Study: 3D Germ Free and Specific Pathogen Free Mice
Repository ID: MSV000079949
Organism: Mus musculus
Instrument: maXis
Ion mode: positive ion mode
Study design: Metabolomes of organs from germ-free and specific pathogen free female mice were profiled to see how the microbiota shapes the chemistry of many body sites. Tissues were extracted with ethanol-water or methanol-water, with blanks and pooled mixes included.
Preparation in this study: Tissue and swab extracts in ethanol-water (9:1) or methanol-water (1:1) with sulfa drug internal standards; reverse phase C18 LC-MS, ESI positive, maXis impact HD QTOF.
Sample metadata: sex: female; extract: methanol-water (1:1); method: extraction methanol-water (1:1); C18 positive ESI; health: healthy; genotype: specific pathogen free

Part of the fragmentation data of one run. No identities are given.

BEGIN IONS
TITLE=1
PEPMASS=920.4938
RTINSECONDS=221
826.9230 100
132.0716 97
760.1500 86
366.1483 81
198.1293 75
185.0777 74
846.9759 74
305.1518 73
916.6528 71
463.2652 66
546.8588 64
773.6369 64
803.6522 63
860.5323 63
195.1078 62
630.8548 60
159.0298 59
613.8358 59
798.6952 59
483.2080 58
809.7103 58
673.0378 56
459.2175 55
265.0760 53
553.9568 53
778.3492 53
850.9897 53
791.9736 52
END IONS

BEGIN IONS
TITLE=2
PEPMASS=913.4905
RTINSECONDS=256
344.1829 100
570.3107 36
457.2745 22
457.2282 21
299.1019 16
397.1631 14
542.3209 14
821.9919 14
201.1258 13
342.2036 13
120.0627 12
215.0489 12
851.4426 12
852.1329 12
314.1238 12
700.5954 12
543.2948 12
552.9201 12
192.9426 12
355.1633 12
229.1124 11
272.1162 11
485.3737 11
328.2305 11
200.1042 11
591.0275 11
863.4158 11
504.7006 10
END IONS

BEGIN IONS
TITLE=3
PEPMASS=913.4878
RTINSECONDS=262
344.1835 100
457.2290 61
570.3108 42
229.1184 30
458.2331 20
571.3152 18
345.1875 17
211.1436 16
201.1220 13
543.3126 13
913.4913 11
542.3254 9
572.3321 9
342.2043 7
439.2115 7
360.1938 7
83.0630 6
429.2296 6
667.3505 6
667.6603 6
201.1489 6
227.1760 6
141.1079 6
526.3157 5
459.2369 5
501.1792 5
346.1851 5
157.9989 5
END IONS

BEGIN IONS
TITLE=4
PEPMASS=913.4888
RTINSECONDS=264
457.2286 100
344.1813 81
570.3118 57
345.1875 29
458.2349 27
229.1177 26
542.3235 24
571.3155 21
201.1261 18
346.1886 15
342.1973 14
183.1476 13
211.1467 13
231.1268 9
569.3810 9
212.1546 9
205.0895 8
554.2819 8
913.4800 8
343.2047 8
188.0345 8
818.4054 7
410.2553 7
441.6934 7
458.2807 7
458.7839 7
460.2497 7
449.3507 7
END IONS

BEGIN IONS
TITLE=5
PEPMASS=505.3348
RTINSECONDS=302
505.3341 100
233.2563 16
211.1461 12
503.7234 10
189.1129 10
337.0003 10
448.9929 10
227.1969 9
373.1427 9
411.1822 9
301.2098 9
409.1813 9
285.0956 8
405.8146 8
232.9286 8
341.9043 8
371.2368 8
446.0619 8
129.1040 8
410.8799 8
413.1436 8
339.2337 7
398.8557 7
502.7379 7
289.9798 7
485.0807 7
303.9553 7
385.9435 7
END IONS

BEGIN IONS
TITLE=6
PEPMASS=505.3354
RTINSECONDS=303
505.3359 100
377.2278 20
199.1128 16
345.4124 16
427.1841 14
184.9237 13
278.9531 13
406.6588 12
415.2511 12
487.1930 12
423.0650 12
228.1747 12
116.0178 11
235.0479 11
320.9569 11
332.2186 11
374.8340 11
461.1330 11
314.8783 11
340.1421 11
242.9827 10
272.1262 10
289.0327 10
473.0288 10
372.8393 10
226.9512 9
314.8360 9
138.1272 9
END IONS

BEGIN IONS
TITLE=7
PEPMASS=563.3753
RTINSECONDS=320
563.3757 100
384.9452 9
203.0445 9
86.0974 9
561.3870 8
349.9967 7
187.1275 7
227.1034 7
461.3966 7
235.9258 7
300.9985 6
227.0225 6
352.9594 6
290.1076 6
324.8926 6
440.2648 6
486.8672 6
488.7287 6
507.2079 6
285.9681 6
396.7781 6
443.0596 6
152.1934 5
247.0707 5
458.8978 5
466.8911 5
489.1067 5
497.9609 5
END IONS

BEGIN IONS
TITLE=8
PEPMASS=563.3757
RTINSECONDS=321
563.3762 100
292.1024 13
260.0128 10
328.1296 10
445.9984 9
256.9989 8
285.8578 8
409.1005 8
161.0416 8
494.3532 8
541.2025 8
245.0195 7
377.1581 7
85.0732 7
176.0394 7
435.4862 7
256.9384 7
418.8761 7
451.0419 7
496.9998 7
396.4503 7
415.2226 7
509.0236 7
476.9059 7
215.0809 6
247.8905 6
367.9651 6
168.9541 6
END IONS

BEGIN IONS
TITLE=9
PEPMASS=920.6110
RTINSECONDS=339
820.9422 100
539.2980 94
510.8679 90
391.2817 89
298.1704 87
645.3507 83
811.8036 81
777.0456 78
470.2649 73
683.4374 73
598.2393 71
485.1583 70
682.2582 70
176.0655 68
315.1000 68
350.0414 68
390.2168 67
421.0631 67
638.3455 65
737.0078 65
787.7770 65
505.0302 60
855.7330 60
864.9630 59
830.9856 57
204.0883 56
639.7827 56
872.9205 56
END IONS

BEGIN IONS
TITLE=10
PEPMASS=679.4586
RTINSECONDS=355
679.4614 100
129.1072 27
224.9312 19
113.0035 18
524.1041 18
337.3795 16
174.8887 16
283.8447 15
641.1069 13
484.7080 13
151.0041 12
133.9630 12
221.1313 12
582.8162 12
676.0529 12
423.8215 11
523.8038 11
599.3540 11
397.8407 11
445.9900 11
277.8815 10
539.2802 10
586.8399 10
296.1935 10
475.1363 10
582.9554 10
483.2561 10
545.2424 10
END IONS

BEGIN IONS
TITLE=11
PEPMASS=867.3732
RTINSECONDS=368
453.1680 100
454.1715 23
455.1753 18
430.7002 7
456.1668 7
457.2015 6
94.9947 5
453.2480 5
440.9252 5
328.1118 5
481.0262 5
794.9813 5
454.2850 5
238.2987 4
449.3383 4
388.7818 4
174.8731 4
408.9802 4
439.2030 4
698.9762 4
437.2000 4
438.1863 4
441.9067 4
218.9230 4
566.1556 4
516.8531 3
343.1478 3
511.1161 3
END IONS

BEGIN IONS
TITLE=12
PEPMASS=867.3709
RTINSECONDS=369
453.1677 100
454.1705 28
455.1670 18
454.2251 3
493.0774 3
480.8347 3
491.3001 3
437.1954 3
778.9996 3
726.0367 3
294.0665 3
782.4322 3
786.8645 3
339.0618 3
374.1843 3
692.1403 3
405.0103 3
258.0265 3
754.9973 3
792.7919 3
825.8558 3
593.1081 3
651.9037 3
739.7324 3
770.9976 3
690.5096 3
470.8786 2
548.6649 2
END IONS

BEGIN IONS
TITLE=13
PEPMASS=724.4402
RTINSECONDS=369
437.1941 100
206.9444 17
429.2578 14
422.9877 14
111.0722 13
453.1686 13
341.0302 13
176.0054 13
382.0308 13
600.1388 12
630.5514 12
557.8004 10
374.8305 10
413.2084 10
458.1587 10
225.0806 10
274.9044 10
359.0780 9
437.2641 9
595.1061 9
617.0374 9
664.9769 9
475.9997 9
508.8181 9
555.7090 9
611.0524 9
637.0221 9
454.3246 9
END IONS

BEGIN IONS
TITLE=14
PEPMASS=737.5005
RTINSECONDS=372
737.5020 100
184.0728 17
569.0764 16
437.1983 15
133.9721 15
291.0667 14
98.9860 14
271.1362 13
207.0238 13
282.0254 13
429.0012 13
585.0588 13
342.9997 12
375.9695 12
436.1537 12
455.2007 12
629.0480 12
317.3411 12
576.8418 12
612.8356 12
439.2270 12
677.0034 11
698.9746 11
151.1236 11
620.8435 11
453.1927 11
438.1920 10
412.9688 10
END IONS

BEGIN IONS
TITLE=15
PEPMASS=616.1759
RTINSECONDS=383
616.1775 100
557.1636 35
558.1597 19
361.2703 16
614.1760 9
614.2482 8
558.2600 5
414.8741 5
487.1617 5
89.0627 5
532.9468 5
267.9967 4
434.2216 4
458.2173 4
559.1680 4
375.2648 4
516.3159 4
556.2563 4
573.1454 4
179.1413 4
442.9556 4
555.2300 4
557.2439 4
408.9957 4
485.1456 4
581.5067 4
528.2351 4
459.2562 3
END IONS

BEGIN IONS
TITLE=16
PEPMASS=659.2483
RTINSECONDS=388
616.1780 100
385.2688 29
617.1758 29
497.1964 28
618.1775 24
503.1819 21
479.1913 20
450.3956 17
215.1419 16
145.1097 15
283.2720 14
384.1658 13
519.1594 13
617.0356 12
282.2771 12
616.7739 12
117.0971 12
300.2956 12
488.7422 12
625.2547 12
282.7570 11
575.0815 11
615.1952 11
360.1703 11
504.2011 11
604.3031 11
615.1607 11
634.1719 11
END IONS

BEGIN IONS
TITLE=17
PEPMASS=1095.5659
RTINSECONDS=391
526.2910 100
385.2726 38
527.2937 38
386.2750 14
508.2781 14
528.2977 11
568.3394 9
570.2735 9
592.2702 8
184.0728 5
526.3588 4
509.2793 4
567.3238 4
569.3400 4
88.0376 4
593.2661 3
548.2737 3
524.2711 3
525.2675 3
566.3387 3
594.2675 3
484.2558 3
570.3408 3
502.2824 2
568.5694 2
227.1785 2
354.2810 2
571.2539 2
END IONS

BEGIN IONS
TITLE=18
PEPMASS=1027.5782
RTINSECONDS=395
526.2923 100
502.2917 81
527.2956 44
484.2783 23
508.2848 21
385.2734 21
361.2757 18
524.2641 18
503.2997 15
173.0181 12
509.2937 10
345.1573 10
525.2727 10
528.3046 10
386.2770 10
483.2474 9
566.3181 8
419.2667 8
331.3457 8
590.3292 8
545.3364 7
269.2186 7
503.7318 7
526.1358 7
504.2890 7
241.1022 6
149.1339 6
502.4744 6
END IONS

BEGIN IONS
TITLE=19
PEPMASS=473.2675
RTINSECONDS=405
433.2323 100
434.2325 23
313.2754 16
250.7621 13
405.1650 12
146.0018 11
336.1206 11
302.1378 10
427.1586 9
140.0695 9
265.3022 9
362.2972 8
186.0170 8
287.1426 8
442.3487 8
449.2361 8
467.2049 8
334.2063 8
364.9962 7
458.3275 7
314.2747 7
324.1443 7
377.0262 7
433.3145 7
415.2188 7
426.3004 7
164.0063 6
311.2479 6
END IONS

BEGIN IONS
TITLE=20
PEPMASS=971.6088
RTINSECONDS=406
496.3394 100
518.3204 85
497.3427 27
519.3238 19
184.0746 17
104.1098 12
459.2479 9
177.1120 7
324.1630 7
721.4265 6
463.4797 6
520.3187 6
496.4048 5
801.3838 5
459.3208 5
478.3965 5
325.1301 5
496.2870 5
720.3004 5
93.0690 5
601.3419 5
262.0879 4
494.4862 4
821.1436 4
469.1718 4
519.1923 4
498.6546 4
355.2085 4
END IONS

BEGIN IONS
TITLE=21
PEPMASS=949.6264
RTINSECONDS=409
496.3394 100
497.3431 48
478.3246 26
184.0770 22
459.2517 20
518.3234 16
388.0848 15
104.1071 14
892.5251 14
365.9133 13
479.3322 12
837.6143 11
544.3427 11
494.5353 11
867.4815 10
382.7812 10
781.8209 9
377.1472 9
498.3438 9
519.3195 9
568.3387 9
521.3192 9
605.3463 9
906.2305 8
490.7409 8
339.2852 8
496.4335 8
623.4039 7
END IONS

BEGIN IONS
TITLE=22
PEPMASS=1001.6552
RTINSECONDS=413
522.3538 100
184.0732 36
523.3600 36
480.3041 23
524.2722 14
518.3230 11
481.3077 9
524.3701 8
526.3866 8
520.3245 7
525.2604 6
502.2821 6
546.3477 6
485.2797 6
104.1078 6
570.3772 6
439.0151 5
459.2564 5
523.7612 4
339.2902 4
519.3192 4
637.0361 4
893.0045 4
204.0886 4
505.4017 4
340.2893 4
504.3503 4
507.3565 4
END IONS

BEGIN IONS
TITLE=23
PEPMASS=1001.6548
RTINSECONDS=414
522.3533 100
523.3577 43
184.0730 20
104.1077 16
524.2706 16
480.3067 12
518.3203 8
544.3450 7
525.3538 7
462.2936 7
339.2817 6
459.2455 6
481.3138 6
496.3363 5
89.9994 5
524.3605 5
497.3455 5
545.3362 5
334.1994 5
550.2153 4
390.3056 4
522.7940 4
525.2739 4
341.2939 4
518.9274 4
317.9082 4
485.2725 4
529.5654 4
END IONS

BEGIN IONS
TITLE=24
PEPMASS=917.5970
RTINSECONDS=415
480.3044 100
544.3281 34
462.3071 34
481.3160 33
339.2908 32
438.2925 32
522.3519 25
463.3035 22
434.6860 18
439.3042 18
518.3086 18
419.7021 16
523.3566 16
169.0935 15
104.1121 15
631.2841 15
155.0045 14
340.2917 14
386.3784 13
482.2557 13
156.1451 13
420.2799 13
254.7570 13
395.2635 12
480.4109 12
185.0695 12
482.6967 12
482.3283 12
END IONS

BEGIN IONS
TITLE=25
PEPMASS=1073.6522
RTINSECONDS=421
544.3342 100
545.3386 39
183.0330 21
546.1697 21
105.1170 20
393.1630 20
568.2841 19
522.3602 19
472.2105 16
931.5157 15
990.8263 15
552.3206 15
523.3593 14
339.4045 14
809.1484 14
556.2786 14
979.5518 14
331.2183 13
462.2891 13
893.1923 13
783.0463 12
1070.3248 12
842.4847 12
997.3444 12
266.1121 12
181.9508 11
215.1328 11
518.3256 11
END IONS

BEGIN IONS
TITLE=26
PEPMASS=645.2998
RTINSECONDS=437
465.2365 100
286.9905 72
466.2433 29
645.2964 26
287.9949 20
260.2117 17
342.3062 17
156.8838 14
95.0876 14
147.1259 14
176.0869 13
288.9886 13
467.2702 12
385.0553 12
511.2822 12
304.9991 11
213.1292 10
226.1553 10
545.2101 10
549.2698 10
225.0416 10
306.0068 10
142.9509 9
457.2480 9
469.1111 9
499.2759 9
483.2432 9
371.1560 9
END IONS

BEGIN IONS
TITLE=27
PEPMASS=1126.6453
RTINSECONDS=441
526.3143 100
341.3010 44
527.3187 43
508.3022 40
106.0488 37
509.3108 28
524.3699 25
184.0750 24
342.3110 21
645.2806 20
548.2914 20
525.3775 19
550.3554 14
583.3359 14
261.0587 13
421.2683 13
526.4184 13
645.3160 13
623.3132 12
623.4175 12
549.3054 12
786.1160 12
459.2350 12
630.2507 12
104.1037 11
355.2979 11
623.3828 11
651.5269 11
END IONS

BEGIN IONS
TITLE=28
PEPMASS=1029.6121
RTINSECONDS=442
548.2979 100
504.3029 92
546.3556 42
483.3253 28
549.2996 26
505.3075 21
482.3217 19
547.3665 18
941.0860 17
291.8816 16
184.0730 15
524.2953 15
898.4897 15
341.3168 15
308.7389 14
462.2731 14
524.3583 14
685.2582 14
835.0716 13
464.3269 12
545.3356 12
443.2538 12
525.3693 12
547.7518 12
321.2559 11
508.3354 11
550.2902 11
547.2913 10
END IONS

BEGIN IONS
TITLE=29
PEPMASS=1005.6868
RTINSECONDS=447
524.3707 100
525.3774 29
526.3723 11
546.3555 11
104.1052 9
506.3513 8
184.0730 7
506.7702 4
547.3605 4
589.2937 4
253.9773 4
543.3271 4
345.9703 4
389.9112 4
547.4449 4
527.4042 3
524.6141 3
604.3235 3
599.1741 3
435.0549 3
727.1394 3
414.4290 3
1001.6080 3
528.1304 3
86.0957 3
453.7097 3
518.3768 3
524.2454 3
END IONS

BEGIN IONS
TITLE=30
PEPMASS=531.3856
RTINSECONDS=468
531.3868 100
389.3022 12
490.0577 11
300.0652 10
217.1587 10
529.3737 8
236.9441 8
319.8999 8
379.1954 8
390.3038 8
161.1299 8
291.2232 7
299.2635 7
425.3289 7
515.3941 7
403.2075 7
404.9337 7
492.8296 7
383.2552 7
502.3275 7
164.9244 6
397.2740 6
355.2157 6
469.2273 6
295.0965 6
312.2944 6
313.2736 6
343.2396 6
END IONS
